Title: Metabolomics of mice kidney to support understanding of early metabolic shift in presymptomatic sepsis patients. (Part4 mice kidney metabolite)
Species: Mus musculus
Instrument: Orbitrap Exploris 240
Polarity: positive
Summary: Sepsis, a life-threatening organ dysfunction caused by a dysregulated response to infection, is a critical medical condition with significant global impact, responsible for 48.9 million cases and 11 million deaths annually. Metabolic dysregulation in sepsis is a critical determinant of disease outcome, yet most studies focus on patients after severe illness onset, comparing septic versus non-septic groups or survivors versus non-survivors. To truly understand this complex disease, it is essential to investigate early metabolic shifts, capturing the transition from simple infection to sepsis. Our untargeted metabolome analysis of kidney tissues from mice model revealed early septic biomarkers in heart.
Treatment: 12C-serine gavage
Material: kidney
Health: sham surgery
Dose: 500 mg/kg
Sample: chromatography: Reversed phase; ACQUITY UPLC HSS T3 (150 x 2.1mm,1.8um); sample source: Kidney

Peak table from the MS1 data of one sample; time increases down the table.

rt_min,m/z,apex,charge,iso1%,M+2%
1.69,303.166,6.0e5,-,-,-
1.69,188.115,2.3e5,2,20,-
1.70,375.224,1.9e5,1,14,-
1.71,80.049,4.6e5,-,-,-
1.73,141.066,1.0e6,1,6,-
1.73,189.123,6.7e5,1,10,-
1.73,89.964,6.1e5,-,-,-
1.73,248.113,5.7e5,1,10,-
1.73,114.066,2.4e5,-,-,-
1.75,127.073,5.5e5,-,-,-
1.75,204.147,2.2e5,-,-,-
1.76,144.048,4.1e5,-,-,-
1.77,187.108,1.7e6,1,10,-
1.77,171.076,3.4e5,1,7,-
1.77,88.076,2.7e5,-,-,-
1.77,176.139,2.7e5,-,-,-
1.78,232.129,5.7e5,1,9,-
1.78,140.071,4.3e5,-,-,-
1.78,84.044,3.3e5,-,-,-
1.78,179.128,1.8e5,2,18,-
1.80,72.081,1.1e6,-,-,-
1.80,360.224,3.1e5,1,17,-
1.80,263.124,3.0e5,1,11,-
1.80,173.092,2.5e5,-,-,-
1.81,399.145,1.4e6,1,18,-
1.81,269.113,7.1e5,1,12,-
1.81,278.117,5.1e5,1,9,-
1.82,253.130,1.1e6,1,9,-
1.82,255.098,1.0e6,1,12,-
1.82,123.055,8.4e5,1,8,-
1.82,301.151,3.9e5,1,15,-
1.82,324.059,3.1e5,1,26,-
1.83,73.084,9.1e5,-,-,-
1.83,218.011,7.6e5,1,5,6
1.83,116.107,5.2e5,-,-,-
1.83,289.085,5.0e5,-,-,-
1.83,406.163,4.3e5,-,-,-
1.83,405.156,4.2e5,-,-,-
1.83,160.133,3.3e5,-,-,-
1.83,522.235,1.8e5,-,-,-
1.84,278.153,7.0e5,1,12,-
1.84,176.164,5.7e5,1,11,-
1.85,177.087,5.3e5,-,-,-
1.87,89.964,4.6e5,-,-,-
1.87,101.060,2.7e5,-,-,-
1.87,287.117,1.8e5,-,-,-
1.88,358.113,1.7e6,1,17,-
1.88,80.049,1.6e6,1,6,-
1.88,144.048,1.2e6,-,-,-
1.88,222.112,1.0e6,1,13,6
1.88,185.064,3.9e5,-,-,-
1.88,527.158,2.3e5,-,-,-
1.88,145.072,2.1e5,-,-,-
1.88,522.203,1.9e5,-,-,-
1.89,256.275,7.9e5,-,-,-
1.89,140.143,4.4e5,-,-,-
1.89,245.113,3.6e5,-,-,-
1.89,244.111,3.2e5,-,-,-
1.89,167.091,3.1e5,-,-,-
1.89,233.113,2.6e5,-,-,-
1.89,395.411,2.5e5,-,-,-
1.89,207.098,2.2e5,-,-,-
1.89,173.165,2.1e5,-,-,-
1.89,255.145,2.0e5,-,-,-
1.90,246.156,5.7e5,-,-,-
1.91,118.123,5.2e5,-,-,-
1.91,134.081,4.1e5,-,-,-
1.91,185.128,2.9e5,2,23,-
1.91,174.087,2.8e5,-,-,-
1.91,369.250,2.4e5,1,25,-
1.92,273.156,3.5e5,-,-,-
1.94,84.044,9.9e5,1,4,-
1.94,145.050,5.1e5,1,7,-
1.94,75.026,3.0e5,-,-,-
1.94,287.135,2.7e5,1,11,-
1.94,176.103,2.1e5,-,-,-
1.94,79.021,1.7e5,-,-,-
1.95,173.092,4.1e5,1,9,-
1.95,289.187,3.8e5,-,-,-
1.95,132.958,2.9e5,-,-,-
1.95,335.135,2.5e5,-,-,-
1.95,76.039,2.2e5,-,-,-
1.96,246.181,5.2e5,1,11,-
1.97,217.068,1.2e6,1,8,-
1.97,212.113,8.5e5,1,8,-
1.97,276.167,4.8e5,1,11,-
1.97,263.124,3.4e5,-,-,-
1.97,180.087,2.0e5,-,-,-
1.99,85.028,2.2e5,-,-,-
2.00,272.172,3.3e5,1,11,-
2.00,163.060,2.3e5,-,-,-
2.00,527.158,1.8e5,1,13,-
2.00,184.090,1.8e5,1,10,-
2.01,146.027,7.6e5,1,5,-
2.01,130.086,7.1e5,1,7,-
2.01,259.092,3.0e5,-,-,-
2.02,360.142,6.0e5,1,12,-
2.02,231.170,1.7e5,-,-,-
2.03,117.959,1.3e6,-,-,-
2.03,229.227,2.1e5,-,-,-
2.03,264.873,2.0e5,-,-,-
2.05,89.964,6.0e5,-,-,-
2.06,144.065,5.3e5,1,12,-
2.06,189.087,3.3e5,-,-,-
2.06,172.060,1.8e5,-,-,-
2.06,130.050,1.8e5,-,-,-
2.07,162.076,1.4e6,1,6,-
2.08,232.165,4.7e5,1,11,-
2.08,189.073,3.0e5,1,7,-
2.08,115.050,2.9e5,-,-,-
2.08,133.061,2.0e5,-,-,-
2.08,90.055,1.9e5,-,-,-
2.09,190.964,1.4e6,1,3,4
2.09,162.969,3.7e5,-,-,-
2.09,144.958,3.3e5,-,-,-
2.09,308.899,2.1e5,1,12,12
2.09,234.990,2.0e5,-,-,-
2.11,233.113,1.2e6,1,9,1
2.13,117.959,1.3e6,-,-,-
2.13,264.101,1.7e5,-,-,-
2.14,146.118,1.0e6,1,7,-
2.15,176.985,1.8e5,-,-,-
2.15,161.131,1.7e5,-,-,-
2.16,189.123,7.8e5,1,8,-
2.16,73.969,3.1e5,-,-,-
2.16,230.113,2.7e5,-,-,-
2.20,219.134,1.6e6,1,10,-
2.21,80.049,4.2e5,-,-,-
2.23,255.098,1.7e5,1,13,-
2.24,457.169,4.4e5,1,22,9
2.24,141.959,2.7e5,-,-,-
2.25,256.082,3.3e5,1,11,-
2.25,124.039,2.0e5,1,8,-
2.29,158.118,8.1e5,1,9,-
2.34,249.983,3.4e5,1,8,10
2.34,353.029,2.8e5,-,-,-
2.34,102.055,2.4e5,-,-,-
2.35,227.086,1.7e6,1,5,-
2.35,145.072,3.2e5,1,6,-
2.35,205.104,2.5e5,-,-,-
2.35,243.060,1.8e5,-,-,-
2.38,194.637,1.7e5,2,24,-
2.41,274.187,1.4e6,1,11,-
2.41,237.090,1.8e5,-,-,-
2.42,117.959,1.6e6,-,-,-
2.42,85.028,2.3e5,-,-,-
2.46,205.121,5.7e5,-,-,-
2.46,69.045,4.9e5,-,-,-
2.46,73.969,3.4e5,-,-,-
2.47,145.049,1.4e6,1,8,-
2.47,85.028,1.2e6,1,4,-
2.47,141.066,6.7e5,1,8,-
2.48,260.197,4.0e5,1,13,-
2.48,113.034,2.9e5,1,9,-
2.49,161.092,6.3e5,1,8,-
2.49,90.055,1.7e5,-,-,-
2.51,80.049,3.3e5,-,-,-
2.53,276.101,2.7e5,1,10,-
2.59,117.959,1.4e6,-,-,-
2.60,80.049,3.5e5,-,-,-
2.60,200.103,3.2e5,1,7,-
2.60,191.103,3.0e5,1,7,-
2.60,201.087,2.7e5,1,9,-
2.61,218.114,3.6e5,1,8,-
2.63,286.140,3.8e5,1,9,-
2.63,259.092,2.0e5,-,-,-
2.63,152.032,1.8e5,-,-,-
2.63,229.975,1.8e5,-,-,-
2.64,304.150,8.2e5,1,13,-
2.65,245.077,2.3e5,1,10,-
2.65,267.059,2.0e5,1,9,-
2.66,306.160,3.7e5,1,12,4
2.66,86.096,2.2e5,-,-,-
2.66,269.161,1.9e5,-,-,-
2.72,260.197,1.3e6,1,13,1
2.74,229.155,5.0e5,1,13,-
2.77,269.161,4.4e5,1,11,-
2.80,146.092,1.0e6,1,15,-
2.80,69.045,4.5e5,-,-,-
2.81,309.138,1.1e6,1,15,5
2.81,188.074,6.8e5,1,7,4
2.81,150.076,5.5e5,-,-,-
2.81,85.028,1.7e5,-,-,-
2.84,115.039,8.6e5,1,6,-
2.84,69.033,2.3e5,-,-,-
2.85,85.028,6.3e5,1,4,-
2.85,73.028,4.1e5,1,4,-
2.85,182.102,3.5e5,1,7,-
2.85,73.969,2.6e5,-,-,-
2.85,87.044,2.0e5,-,-,-
2.86,97.028,2.7e5,-,-,-
2.86,265.001,2.0e5,-,-,-
2.86,132.066,1.8e5,-,-,-
2.92,117.959,1.4e6,-,-,-
2.92,85.028,2.2e5,-,-,-
2.94,80.049,4.2e5,-,-,-
2.94,139.050,3.7e5,1,6,-
2.94,239.103,2.1e5,1,10,-
3.01,80.049,4.2e5,-,-,-
3.01,166.086,2.1e5,-,-,-
